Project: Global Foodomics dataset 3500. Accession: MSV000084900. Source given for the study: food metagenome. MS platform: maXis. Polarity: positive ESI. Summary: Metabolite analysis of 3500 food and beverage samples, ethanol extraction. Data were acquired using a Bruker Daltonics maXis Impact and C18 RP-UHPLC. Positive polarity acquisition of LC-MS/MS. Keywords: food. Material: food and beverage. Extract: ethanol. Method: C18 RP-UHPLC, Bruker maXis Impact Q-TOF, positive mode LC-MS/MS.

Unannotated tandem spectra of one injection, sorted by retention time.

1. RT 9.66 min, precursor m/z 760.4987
#mz,I
109.0985,2
123.1146,3
184.0690,11
239.2321,5
263.2313,5
313.2672,6
337.2683,4
350.2613,6
575.4938,100
576.4969,41
577.4992,7

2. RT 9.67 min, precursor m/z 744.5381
#mz,I
184.0693,100
185.0721,5
601.5081,34
602.5121,14
603.5181,3
744.5401,10

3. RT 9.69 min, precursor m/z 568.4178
#mz,I
105.0678,30
119.0830,62
121.0979,32
131.0839,29
133.0976,51
143.0824,30
145.0979,100
147.1138,37
157.0966,50
159.1132,52
169.0971,32
171.1122,48
173.1292,52
175.1445,44
183.1113,38
185.1274,41
197.1283,44
209.1281,48
211.1444,31
338.2530,48
430.3163,28
568.4170,53

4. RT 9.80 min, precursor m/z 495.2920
#mz,I
242.2794,1
270.3083,1
362.1864,1
363.1929,1
495.2919,100

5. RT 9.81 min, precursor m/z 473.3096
#mz,I
147.1150,2
249.0628,20
250.0641,4
305.1239,55
306.1281,10
361.1872,100
362.1892,30
363.1952,3
417.2475,27
418.2544,6
473.3162,3

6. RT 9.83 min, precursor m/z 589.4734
#mz,I
81.0695,7
95.0839,14
109.0987,11
121.0984,16
123.1140,9
133.0975,7
135.1138,19
137.1296,8
149.1297,13
163.1452,10
243.2061,8
261.2170,48
262.2196,10
311.2526,100
312.2560,20
335.2519,69
336.2554,20
497.4270,9
515.4371,11
571.4633,40
572.4638,14
589.4723,64

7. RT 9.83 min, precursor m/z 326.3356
#mz,I
74.0597,3
284.2891,10
285.2938,3
324.3220,3
326.3362,100

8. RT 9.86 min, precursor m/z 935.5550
#mz,I
261.2120,1
311.2526,2
312.2576,2
334.0601,1
336.2580,1
465.3055,1
491.3673,1
494.5585,2
575.4940,1
657.3314,3
658.3434,2
681.3301,3
682.3341,1
766.5295,1
790.6431,4
791.6420,3
792.6412,1
931.6029,2
931.6555,5
932.6631,4
933.6736,2
935.5546,100

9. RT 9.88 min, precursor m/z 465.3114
#mz,I
67.0540,1
81.0685,4
83.0835,1
95.0840,4
96.0877,1
97.0992,1
109.0996,7
110.1037,1
111.1151,1
123.1136,3
137.1289,1
263.2634,1
281.2777,1
282.2737,1
300.2858,1
306.2731,1
323.2919,1
383.3101,1
405.2915,31
406.2957,9
407.2981,1
465.3116,100

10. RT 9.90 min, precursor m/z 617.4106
#mz,I
163.0356,23
165.0515,14
175.0718,11
189.0868,8
195.0613,6
201.0870,7
203.0647,7
205.0459,9
217.0818,6
229.0814,6
229.1553,8
235.0919,16
247.0926,11
257.1489,100
258.1524,20
285.1429,21
317.1693,23
433.2668,8
477.9819,5
539.9963,12
557.3910,17
558.3937,6

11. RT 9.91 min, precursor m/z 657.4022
#mz,I
271.0927,1
339.1484,1
657.4030,100

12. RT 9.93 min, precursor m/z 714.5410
#mz,I
233.2220,4
245.2220,4
250.2488,11
251.2519,2
262.2483,100
263.2515,21
264.2563,2
272.2535,5
280.2586,14
281.2628,3
504.4702,6
505.4734,2
516.4702,23
517.4732,9
518.4835,5
534.4805,19
535.4830,8
575.4957,9
576.4966,3
696.5307,7
697.5347,4

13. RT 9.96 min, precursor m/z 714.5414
#mz,I
233.2223,4
245.2220,4
250.2485,12
251.2520,2
262.2485,100
263.2517,20
272.2534,5
280.2591,14
281.2626,3
504.4704,6
505.4747,2
516.4700,22
517.4737,9
518.4840,5
534.4807,17
535.4838,7
575.4951,5
696.5314,6
697.5341,3

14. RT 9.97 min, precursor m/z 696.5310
#mz,I
109.0998,4
123.1143,4
239.2295,4
245.2207,7
250.2475,9
262.2486,100
263.2488,17
272.2563,3
280.2604,8
337.2667,6
516.4701,19
517.4725,7
518.4876,6
519.5005,3
534.4768,8
573.4788,4
575.4981,16
599.4926,24
600.4979,9
693.4888,4
694.5123,4
696.5330,7

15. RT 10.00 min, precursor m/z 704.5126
#mz,I
95.0836,6
109.0987,5
121.0991,3
123.1138,3
163.1467,3
183.0391,3
225.2177,8
239.2314,4
263.2306,3
265.2492,5
299.2532,4
308.2889,5
313.2690,4
337.2628,3
339.2887,3
563.4935,100
564.4976,40
565.4980,6
575.4936,38
576.4984,17
577.4990,3
701.4701,3

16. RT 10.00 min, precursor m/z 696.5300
#mz,I
121.0991,3
219.2084,3
233.2264,4
245.2185,6
250.2489,11
262.2483,100
263.2519,23
272.2556,6
280.2573,10
281.2602,3
337.2716,4
504.4709,6
516.4677,21
517.4731,8
518.4825,11
519.4939,4
534.4790,6
575.4946,9
599.4946,19
600.4974,6
693.4864,4
696.5242,17

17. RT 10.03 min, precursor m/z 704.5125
#mz,I
95.0846,3
109.0979,3
123.1153,3
149.1312,2
183.0367,5
225.2167,6
239.2328,3
263.2316,4
265.2491,6
299.2557,2
308.2879,5
313.2705,3
337.2657,3
339.2839,3
347.1780,3
561.4791,5
563.4949,100
564.4993,37
565.5002,7
575.4955,41
576.4985,22
577.4985,4

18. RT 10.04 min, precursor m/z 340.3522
#mz,I
88.0747,8
338.1061,4
338.3381,40
340.3529,100

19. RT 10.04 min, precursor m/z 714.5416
#mz,I
109.0985,4
121.1005,3
239.2336,5
250.2488,5
262.2487,39
263.2506,8
272.2540,4
280.2586,7
306.2776,5
307.1838,9
313.2684,4
337.2677,3
504.4724,3
516.4705,10
517.4772,5
518.4893,4
534.4797,6
535.4820,3
575.4959,100
576.5000,38
577.5046,6
599.4982,4

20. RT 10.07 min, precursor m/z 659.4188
#mz,I
339.1490,1
657.4569,1
659.4199,100

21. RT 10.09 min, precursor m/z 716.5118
#mz,I
95.0851,3
123.1146,4
135.1140,2
147.1115,2
239.2329,6
262.2490,5
263.2323,8
272.2537,2
282.2761,6
306.2712,5
313.2661,4
337.2696,4
536.4976,13
537.4998,4
554.5126,5
573.4818,4
575.4955,100
576.4977,42
577.5005,9
599.4977,5
621.4741,5

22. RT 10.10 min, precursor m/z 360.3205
#mz,I
82.0664,4
95.0821,4
110.0584,17
124.0720,7
136.0721,6
138.0891,7
150.0876,17
152.1049,26
318.2829,4
332.3283,18
333.3288,4
360.3213,100

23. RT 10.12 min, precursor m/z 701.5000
#mz,I
123.1151,8
183.0392,7
225.2168,6
239.2333,9
250.2488,8
262.2489,100
263.2515,28
280.2585,14
281.2628,6
313.2734,11
337.2664,8
500.4722,6
518.4872,14
519.4855,8
561.4860,7
563.4959,69
564.4998,24
573.4800,6
575.4955,75
576.4995,33
600.4978,14
680.5366,7

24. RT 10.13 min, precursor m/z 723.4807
#mz,I
95.0823,8
148.9952,100
164.0054,7
167.0020,7
183.0371,9
263.2350,11
337.2701,12
467.2453,21
575.4930,27
576.4888,15
595.4575,8
597.4780,79
598.4826,28
599.4376,8
599.4967,36
600.5018,20
601.5103,39
602.5089,8
720.4511,10
720.5314,30
721.4860,48
723.4841,98

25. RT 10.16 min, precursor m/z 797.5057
#mz,I
184.0684,1
261.2151,1
335.2543,2
336.2564,2
497.3059,1
519.2863,15
520.2908,5
521.2957,1
795.5279,2
797.5084,100

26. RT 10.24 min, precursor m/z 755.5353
#mz,I
184.0707,5
239.2335,2
261.2171,6
313.2704,22
314.2727,3
335.2538,12
336.2583,2
345.1630,2
401.2617,3
573.4788,5
575.4958,13
651.4913,3
653.5021,3
654.5029,2
675.4915,3
676.4920,2
677.5042,5
678.5076,3
695.5132,2
752.5139,2
753.5193,38
755.5344,100

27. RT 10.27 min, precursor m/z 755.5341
#mz,I
184.0698,10
261.2188,9
313.2706,29
314.2727,5
335.2546,21
336.2579,6
345.1628,12
346.1673,7
347.1783,4
401.2613,5
573.4836,6
574.4822,3
575.4980,12
651.4872,5
653.5063,4
675.4880,6
676.4933,3
677.5026,6
678.5087,2
695.5175,3
753.5203,72
755.5349,100

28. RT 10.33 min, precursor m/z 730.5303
#mz,I
81.0684,3
95.0863,3
121.0986,2
123.1158,3
135.1159,2
184.0711,5
253.2487,3
263.2336,6
306.2785,5
327.2830,2
337.2695,4
575.4960,3
589.5131,100
590.5169,51
591.5192,9
601.5117,9
602.5154,5
728.5380,2
730.5222,5

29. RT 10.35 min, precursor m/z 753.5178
#mz,I
125.0182,5
182.0523,35
183.0548,4
184.0702,6
195.0599,24
196.0664,4
209.0730,4
221.0746,4
264.1299,7
266.1445,9
319.1831,3
345.1632,75
346.1664,13
347.1787,100
348.1816,24
349.1909,7
359.1788,4
361.1929,7
615.5279,33
616.5295,11
651.4844,4
753.5190,14

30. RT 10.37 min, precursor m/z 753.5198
#mz,I
125.0181,5
165.0499,4
182.0526,27
184.0701,4
195.0599,17
196.0661,5
221.0747,10
243.1323,5
264.1292,23
317.1701,4
345.1624,100
346.1659,24
347.1775,33
348.1823,8
349.1935,4
359.1783,3
361.1930,6
433.2500,4
615.5269,33
616.5309,12
651.4890,4
753.5186,14

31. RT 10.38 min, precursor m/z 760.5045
#mz,I
109.0994,3
123.1141,4
137.1297,2
161.1298,2
184.0717,5
239.2342,7
263.2313,6
306.2759,3
313.2719,6
337.2687,7
350.2630,5
575.4969,100
576.5003,45
577.5052,11
615.5245,9
616.5317,34
617.5349,8
757.5468,6
758.5578,3

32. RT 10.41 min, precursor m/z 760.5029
#mz,I
109.0983,4
123.1147,3
137.1311,2
184.0690,11
239.2335,5
263.2342,6
279.2672,3
313.2690,5
337.2659,5
348.1799,3
349.1935,5
350.2645,5
575.4972,100
576.4992,42
577.5034,7
615.5280,14
616.5326,38
617.5341,10
618.5377,3
756.9881,3
757.5453,16
758.5562,7

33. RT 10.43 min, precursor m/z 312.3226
#mz,I
83.0830,5
294.3117,14
312.3226,100

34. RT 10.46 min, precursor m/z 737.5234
#mz,I
121.0975,2
123.1139,1
137.1331,1
184.0706,3
262.2498,2
263.2340,2
337.2675,3
575.4868,2
599.4948,22
600.4977,9
601.5088,7
602.5071,2
633.4702,3
634.4804,2
657.4725,2
675.4805,4
677.5020,10
678.5047,5
734.5197,4
734.5656,3
735.5090,51
737.5233,100

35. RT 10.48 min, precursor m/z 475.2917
#mz,I
147.1141,5
251.0431,84
252.0466,8
307.1046,100
308.1071,17
309.1128,3
363.1673,88
364.1711,26
365.1736,3
419.2297,10
420.2311,4

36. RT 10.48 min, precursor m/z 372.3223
#mz,I
110.0577,4
136.0745,15
138.0890,5
150.0898,16
151.0933,7
284.2917,10
343.0769,4
372.3230,100

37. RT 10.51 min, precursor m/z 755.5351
#mz,I
125.0190,5
165.0504,5
182.0523,49
183.0553,5
184.0697,5
195.0603,35
196.0657,7
209.0751,5
266.1447,14
319.1817,4
347.1787,100
348.1827,19
349.1919,8
361.1946,7
417.2552,4
418.2640,7
435.2670,10
575.4953,5
615.5280,21
616.5329,8
653.5031,4
755.5361,15

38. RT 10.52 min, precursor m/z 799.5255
#mz,I
182.0524,4
184.0694,23
195.0590,9
306.1777,10
307.1814,3
337.2701,3
339.2829,4
347.1788,14
401.2593,3
519.2866,10
520.3010,3
521.3016,7
522.3135,3
719.5145,8
737.5262,5
738.5263,5
739.5462,3
745.4714,3
795.5333,4
796.5436,7
797.5460,100
799.5281,81

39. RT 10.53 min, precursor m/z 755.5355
#mz,I
125.0187,5
182.0522,31
184.0703,11
195.0601,24
251.1209,4
266.1463,5
306.1762,8
319.1850,4
345.1630,45
346.1676,9
347.1793,100
348.1826,19
349.1929,10
361.1949,14
418.2640,5
433.2527,5
435.2675,5
575.4988,8
615.5284,41
616.5316,15
753.5204,8
755.5364,16

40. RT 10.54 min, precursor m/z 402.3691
#mz,I
105.0707,3
132.0794,13
133.0782,7
150.0888,100
151.0902,8
402.3685,88

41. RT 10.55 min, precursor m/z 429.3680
#mz,I
135.0774,3
137.0930,4
139.0709,3
149.0940,15
163.1090,19
165.0888,100
166.0918,12
175.1085,5
177.0886,15
177.1243,3
178.0924,3
179.1022,3
187.1091,4
191.1043,18
201.1243,4
205.1197,19
219.1349,11
233.1499,5
261.1805,3
289.2136,3
303.2282,4
429.3685,24

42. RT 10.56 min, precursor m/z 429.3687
#mz,I
109.0996,3
135.0793,5
137.0937,5
139.0726,3
149.0939,16
163.1097,19
165.0888,100
166.0919,12
173.1301,3
175.1082,7
177.0889,21
177.1250,4
187.1100,5
189.1243,3
191.1042,20
192.1082,3
201.1252,3
205.1195,20
219.1345,10
233.1508,5
247.1675,3
429.3685,18

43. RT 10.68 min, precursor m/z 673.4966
#mz,I
209.1099,7
335.2158,13
339.2834,9
361.2699,6
391.2390,6
420.2784,11
433.2893,23
434.2946,7
489.3499,8
490.3622,6
533.3765,9
543.3538,6
543.3987,7
544.4039,39
545.4095,17
585.4066,100
586.4101,42
615.4976,8
655.4859,23
656.4948,12
671.4976,6
673.4954,48

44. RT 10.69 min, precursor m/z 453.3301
#mz,I
187.0344,100
188.0377,10
205.0438,4
453.3286,18

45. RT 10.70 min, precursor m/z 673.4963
#mz,I
153.0491,8
209.1150,9
263.1588,10
303.1498,9
305.2393,8
335.1806,8
335.2162,17
339.2902,12
391.2448,11
420.2786,14
433.2881,30
489.3520,17
533.3775,9
543.3964,12
544.4048,68
545.4116,24
585.4072,100
586.4110,42
655.4838,23
656.4918,14
671.4753,9
673.4944,35

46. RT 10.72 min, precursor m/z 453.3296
#mz,I
187.0338,100
188.0370,10
205.0434,7
453.3305,13

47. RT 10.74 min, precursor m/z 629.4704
#mz,I
135.1182,2
291.1898,8
292.1939,3
293.2049,4
317.2006,4
319.2233,7
337.2659,3
339.2874,4
347.2122,3
375.2459,4
608.5680,3
626.4765,5
627.4935,6
629.4672,100

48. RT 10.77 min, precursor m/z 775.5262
#mz,I
184.0709,9
195.0010,3
321.2772,8
335.2516,3
495.2849,12
521.3007,10
631.5618,7
632.5652,3
637.5137,3
672.5183,3
713.5311,5
714.5217,3
772.5051,5
773.4455,4
773.5463,60
775.5280,100

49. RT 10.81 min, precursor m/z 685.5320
#mz,I
95.0827,3
109.1012,3
135.1157,4
179.1421,14
275.1951,3
303.2666,8
331.2593,100
332.2633,22
333.2758,7
337.2694,15
338.2774,7
350.2966,3
405.2929,14
406.3033,6
423.3009,3
521.3696,6
682.5650,3
683.4312,8
683.5098,8
685.5322,64

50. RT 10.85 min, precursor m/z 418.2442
#mz,I
122.0719,2
138.0666,2
150.0651,20
151.0726,100
152.0775,17
164.0798,4
177.0887,3
191.1034,17
192.1073,3
416.3611,32

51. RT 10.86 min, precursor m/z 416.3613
#mz,I
122.0699,3
123.0786,2
150.0654,25
151.0732,100
152.0783,15
164.0797,4
177.0888,4
191.1040,19
192.1073,2
416.3619,31

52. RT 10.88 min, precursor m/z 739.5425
#mz,I
123.1152,1
184.0701,1
263.2331,2
306.2714,1
337.2706,1
359.2516,1
401.2589,1
461.2831,19
462.2861,5
463.2850,1
599.4990,26
600.5020,11
601.5045,2
613.4778,1
637.5115,2
638.5123,2
661.5118,1
679.5208,1
680.5281,1
736.5422,1
737.5161,2
739.5422,100

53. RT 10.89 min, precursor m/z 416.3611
#mz,I
95.0844,2
122.0705,5
123.0779,4
135.0764,3
149.0926,2
150.0654,18
151.0728,100
152.0783,17
164.0818,2
177.0876,6
191.1041,17
192.1073,3
416.3618,21

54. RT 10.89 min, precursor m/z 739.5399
#mz,I
81.0687,2
95.0851,3
109.1015,2
121.0991,2
123.1156,4
135.1140,2
164.0068,2
263.2354,8
306.2758,6
337.2707,5
401.2629,5
461.2815,13
462.2864,6
599.4979,100
600.4995,39
601.5078,8
637.5119,3
679.5189,3
736.5253,2
737.5214,6
739.5403,85

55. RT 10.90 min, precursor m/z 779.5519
#mz,I
145.0981,2
148.9934,3
184.0706,100
185.0689,3
261.2157,2
263.2356,2
321.2769,2
335.2523,6
336.2598,3
339.2874,9
340.2971,3
419.2744,11
420.2784,4
445.2889,2
599.4892,4
635.4524,3
636.4535,5
677.5096,3
691.3896,4
692.3906,2
776.5291,3
777.5224,7

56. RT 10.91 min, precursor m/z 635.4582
#mz,I
107.0844,2
147.1140,3
179.1418,3
277.2085,2
301.2114,5
335.2548,9
336.2556,3
337.2668,2
339.2871,3
357.2389,6
617.5063,3
632.4896,9
633.4960,14
635.4574,100

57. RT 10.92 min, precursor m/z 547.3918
#mz,I
243.1556,24
265.1368,5
409.3286,17
410.3279,4
437.3590,25
438.3526,5
459.3412,7
545.3828,6
547.3895,100

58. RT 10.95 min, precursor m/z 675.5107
#mz,I
138.0242,14
198.0470,17
211.0543,27
223.1264,45
267.1177,21
321.1644,15
322.1726,13
335.1777,19
339.2874,14
361.2649,16
420.2800,79
421.2857,19
433.2879,53
447.3019,13
503.3614,26
504.3694,30
533.3777,27
657.4965,33
658.5051,15
673.4843,22
673.5322,24
675.5093,100

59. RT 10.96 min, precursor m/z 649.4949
#mz,I
207.0967,4
295.1460,5
322.1359,3
339.2899,4
346.2696,4
407.2770,4
519.3597,100
520.3650,33
521.3660,4
549.4619,4
631.4867,6
632.4951,4
646.4727,14
647.4704,15
649.4869,31

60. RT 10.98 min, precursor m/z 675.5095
#mz,I
207.0957,5
223.1290,6
263.1150,3
335.1478,3
335.1689,4
337.2338,4
339.2825,8
351.2118,3
361.2682,5
420.2800,7
433.2840,8
503.3660,4
533.3708,6
544.3605,3
545.3751,100
546.3780,30
547.3829,5
657.4995,12
658.5010,5
672.5146,19
673.4952,12
675.5077,33

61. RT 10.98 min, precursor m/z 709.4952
#mz,I
95.0839,5
107.0486,5
109.0985,4
113.0598,8
125.0190,5
163.1444,4
219.2050,6
245.2213,4
301.2482,25
302.2497,5
319.2567,10
331.2198,11
334.2739,4
379.2801,6
401.2643,7
519.3635,5
607.4613,79
608.4640,36
609.4664,11
706.5246,15
707.4996,7
709.4940,100

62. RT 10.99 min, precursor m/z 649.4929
#mz,I
203.1823,2
207.0979,6
263.1212,6
291.1891,3
313.2619,3
335.1410,3
337.2688,3
339.2821,2
355.2791,3
407.2693,3
449.3195,2
519.3602,100
520.3661,35
521.3646,8
549.4617,3
631.4857,4
632.4808,3
646.4710,6
647.4625,9
649.4940,14

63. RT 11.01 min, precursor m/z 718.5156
#mz,I
148.9955,21
239.2372,9
253.0658,11
265.2487,9
301.2480,11
302.2511,11
303.2608,11
403.2752,13
475.2961,11
575.4982,18
577.5148,100
578.5170,40
579.5181,9
586.4161,15
587.4183,11
597.4787,10
627.4189,72
628.4209,36
697.5001,15
698.4921,9
715.5381,74
716.5353,32
